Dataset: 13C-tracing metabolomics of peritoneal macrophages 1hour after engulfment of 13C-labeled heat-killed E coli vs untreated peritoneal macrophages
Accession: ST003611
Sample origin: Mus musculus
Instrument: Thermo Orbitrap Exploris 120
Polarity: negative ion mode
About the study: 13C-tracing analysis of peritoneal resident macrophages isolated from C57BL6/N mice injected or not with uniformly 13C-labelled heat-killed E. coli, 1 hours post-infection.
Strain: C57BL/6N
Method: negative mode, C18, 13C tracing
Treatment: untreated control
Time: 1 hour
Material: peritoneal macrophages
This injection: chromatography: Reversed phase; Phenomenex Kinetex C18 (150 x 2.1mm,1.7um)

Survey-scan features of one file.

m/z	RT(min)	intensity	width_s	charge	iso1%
246.106	3.67	8.3e4	2	-	-
311.127	3.67	7.3e4	2	-	-
165.019	3.67	7.4e5	8	1	16
419.152	3.67	6.5e5	12	-	-
132.900	3.67	3.6e5	8	-	-
383.190	3.67	3.5e5	2	-	-
341.223	3.67	1.8e5	3	-	-
691.537	3.67	1.4e5	2	-	-
276.054	3.67	1.3e5	5	-	-
335.127	3.67	9.6e4	2	-	-
589.518	3.68	3.0e5	2	-	-
367.270	3.68	2.4e5	2	-	-
925.844	3.68	1.7e5	2	-	-
341.137	3.68	1.6e5	2	-	-
377.273	3.68	1.4e5	1	-	-
68.285	3.68	1.3e5	2	-	-
79.957	3.68	1.1e5	3	-	-
835.634	3.68	9.9e4	2	-	-
822.438	3.68	9.0e4	6	-	-
155.866	3.68	9.0e4	3	-	-
284.263	3.68	8.1e5	1	-	-
523.350	3.68	7.4e5	3	1	30
329.270	3.68	7.2e5	2	-	-
227.093	3.68	5.0e5	4	-	-
99.926	3.68	4.0e5	8	-	-
189.077	3.68	4.0e5	4	-	-
68.174	3.68	3.8e5	3	-	-
315.145	3.68	2.9e5	5	-	-
421.148	3.68	2.4e5	6	-	-
127.076	3.68	2.0e5	4	-	-
125.061	3.68	1.5e5	6	-	-
95.952	3.68	1.4e5	3	-	-
397.163	3.68	1.3e5	4	-	-
71.067	3.68	1.3e5	1	-	-
70.816	3.68	6.9e5	3	-	-
129.019	3.68	6.9e5	88	-	-
243.087	3.68	4.1e5	4	-	-
245.067	3.68	3.5e5	4	-	-
143.035	3.68	2.7e5	4	-	-
159.942	3.68	2.2e5	6	-	-
331.176	3.68	2.0e5	5	-	-
285.098	3.68	1.9e5	5	-	-
287.150	3.68	1.8e5	5	-	-
247.119	3.68	1.7e5	3	-	-
343.285	3.68	1.7e5	1	-	-
817.623	3.68	1.6e5	2	-	-
70.816	3.68	1.5e5	2	-	-
174.049	3.68	1.4e5	7	-	-
373.150	3.68	1.3e5	5	-	-
309.111	3.68	1.2e5	14	-	-
167.071	3.68	1.0e5	4	-	-
739.511	3.68	8.9e4	2	-	-
187.061	3.69	7.7e5	6	1	19
213.077	3.69	4.8e5	6	-	-
724.521	3.69	3.4e5	4	-	-
241.072	3.69	3.2e5	5	-	-
271.119	3.69	3.1e5	5	-	-
71.014	3.69	2.6e5	7	-	-
572.482	3.69	2.6e5	3	-	-
261.098	3.69	2.4e5	4	-	-
488.242	3.69	2.4e5	1	-	-
431.320	3.69	2.3e5	3	-	-
768.550	3.69	2.2e5	2	-	-
221.082	3.69	2.2e5	6	-	-
346.993	3.69	2.2e5	3	-	-
247.082	3.69	2.1e5	3	-	-
345.282	3.69	2.1e5	2	-	-
102.020	3.69	2.0e5	3	-	-
185.046	3.69	2.0e5	4	-	-
633.459	3.69	2.0e5	2	-	-
114.020	3.69	1.8e5	5	-	-
333.156	3.69	1.7e5	4	-	-
373.187	3.69	1.5e5	7	-	-
345.119	3.69	1.5e5	4	-	-
303.145	3.69	1.4e5	4	-	-
365.137	3.69	1.1e5	4	-	-
231.087	3.69	8.0e5	4	-	-
273.098	3.69	7.3e5	6	1	17
259.119	3.69	6.0e5	6	-	-
217.072	3.69	5.9e5	4	-	-
257.103	3.69	5.9e5	4	-	-
175.061	3.69	5.2e5	4	-	-
776.562	3.69	4.7e5	2	-	-
194.049	3.69	4.5e5	4	-	-
229.072	3.69	4.0e5	3	-	-
161.100	3.69	4.0e5	3	-	-
203.056	3.69	3.9e5	4	-	-
121.030	3.69	3.9e5	5	-	-
210.044	3.69	3.8e5	2	-	-
199.061	3.69	3.4e5	5	-	-
863.565	3.69	3.3e5	2	1	65
255.088	3.69	3.3e5	5	-	-
169.051	3.69	3.3e5	6	-	-
303.109	3.69	2.8e5	3	-	-
299.114	3.69	2.1e5	3	-	-
743.523	3.69	1.9e5	3	-	-
729.564	3.69	1.9e5	2	-	-
98.025	3.69	1.8e5	8	-	-
187.072	3.69	1.6e5	4	-	-
351.252	3.69	1.6e5	4	-	-
227.129	3.69	1.6e5	6	-	-
649.436	3.69	1.6e5	3	-	-
257.067	3.69	1.5e5	4	-	-
201.040	3.69	1.5e5	5	-	-
848.475	3.69	1.5e5	7	-	-
233.067	3.69	1.4e5	2	-	-
241.145	3.69	1.4e5	7	-	-
347.135	3.69	1.3e5	3	-	-
387.202	3.69	1.3e5	5	-	-
277.130	3.69	1.1e5	4	-	-
160.061	3.69	1.0e5	1	-	-
143.071	3.70	5.3e5	6	-	-
791.543	3.70	4.9e5	2	1	56
185.082	3.70	4.3e5	6	-	-
189.040	3.70	3.7e5	4	-	-
217.108	3.70	3.5e5	4	-	-
287.114	3.70	3.4e5	5	-	-
215.056	3.70	3.2e5	5	-	-
241.108	3.70	3.0e5	5	-	-
199.098	3.70	2.9e5	5	-	-
200.986	3.70	2.8e5	4	-	-
301.129	3.70	2.8e5	4	-	-
72.993	3.70	2.8e5	7	-	-
699.498	3.70	2.6e5	2	-	-
285.134	3.70	2.5e5	5	-	-
85.029	3.70	2.5e5	4	-	-
317.124	3.70	2.5e5	4	-	-
169.087	3.70	2.3e5	5	-	-
231.124	3.70	2.2e5	4	-	-
647.466	3.70	2.1e5	2	-	-
133.051	3.70	2.1e5	2	-	-
154.966	3.70	1.9e5	3	-	-
313.129	3.70	1.9e5	5	-	-
345.156	3.70	1.7e5	5	-	-
343.140	3.70	1.7e5	4	-	-
759.518	3.70	1.7e5	1	-	-
315.181	3.70	1.7e5	7	-	-
269.103	3.70	1.5e5	5	-	-
83.050	3.70	1.5e5	8	-	-
327.145	3.70	1.4e5	4	-	-
741.507	3.70	1.4e5	5	-	-
186.077	3.70	1.2e5	5	-	-
173.057	3.70	1.2e5	3	-	-
740.501	3.70	1.1e5	3	-	-
227.056	3.70	1.1e5	4	-	-
534.355	3.70	1.1e5	2	-	-
213.186	3.70	1.0e5	15	-	-
271.155	3.70	1.0e5	5	-	-
201.077	3.70	7.3e5	5	-	-
726.545	3.70	6.1e5	4	1	65
171.066	3.70	4.5e5	5	-	-
229.108	3.70	3.9e5	4	-	-
273.134	3.70	3.8e5	6	-	-
673.482	3.70	3.7e5	2	1	48
259.082	3.70	3.5e5	5	-	-
714.508	3.70	3.3e5	2	1	46
766.516	3.70	3.2e5	3	1	77
289.129	3.70	2.5e5	3	-	-
152.986	3.70	2.4e5	2	-	-
738.508	3.70	2.3e5	4	-	-
301.093	3.70	2.2e5	5	-	-
701.513	3.70	2.2e5	2	-	-
688.493	3.70	2.0e5	3	-	-
271.082	3.70	1.9e5	5	-	-
231.051	3.70	1.9e5	2	-	-
145.087	3.70	1.8e5	4	-	-
794.547	3.70	1.8e5	6	-	-
211.098	3.70	1.6e5	3	-	-
213.113	3.70	1.6e5	6	-	-
739.535	3.70	1.5e5	2	-	-
255.124	3.70	1.3e5	6	-	-
161.082	3.70	1.2e5	5	-	-
147.066	3.70	1.1e5	2	-	-
415.234	3.70	8.9e4	3	-	-
716.524	3.71	6.2e5	3	1	46
203.092	3.71	5.7e5	5	-	-
306.040	3.71	4.8e5	1	-	-
219.087	3.71	4.6e5	8	-	-
774.528	3.71	4.1e5	1	-	-
94.981	3.71	4.0e5	4	-	-
728.561	3.71	3.9e5	3	-	-
75.009	3.71	3.4e5	4	-	-
782.497	3.71	3.2e5	2	-	-
842.981	3.71	3.1e5	1	2	70
73.029	3.71	3.1e5	4	-	-
257.139	3.71	2.8e5	6	-	-
331.140	3.71	2.5e5	4	-	-
777.565	3.71	2.5e5	3	-	-
317.088	3.71	2.4e5	4	-	-
275.114	3.71	2.4e5	5	-	-
116.035	3.71	2.2e5	3	-	-
577.433	3.71	2.2e5	2	-	-
672.498	3.71	2.0e5	2	-	-
306.197	3.71	1.9e5	3	-	-
433.335	3.71	1.9e5	2	-	-
87.020	3.71	1.8e5	3	-	-
183.066	3.71	1.8e5	5	-	-
297.244	3.71	1.8e5	3	-	-
732.482	3.71	1.8e5	2	-	-
832.608	3.71	1.7e5	2	-	-
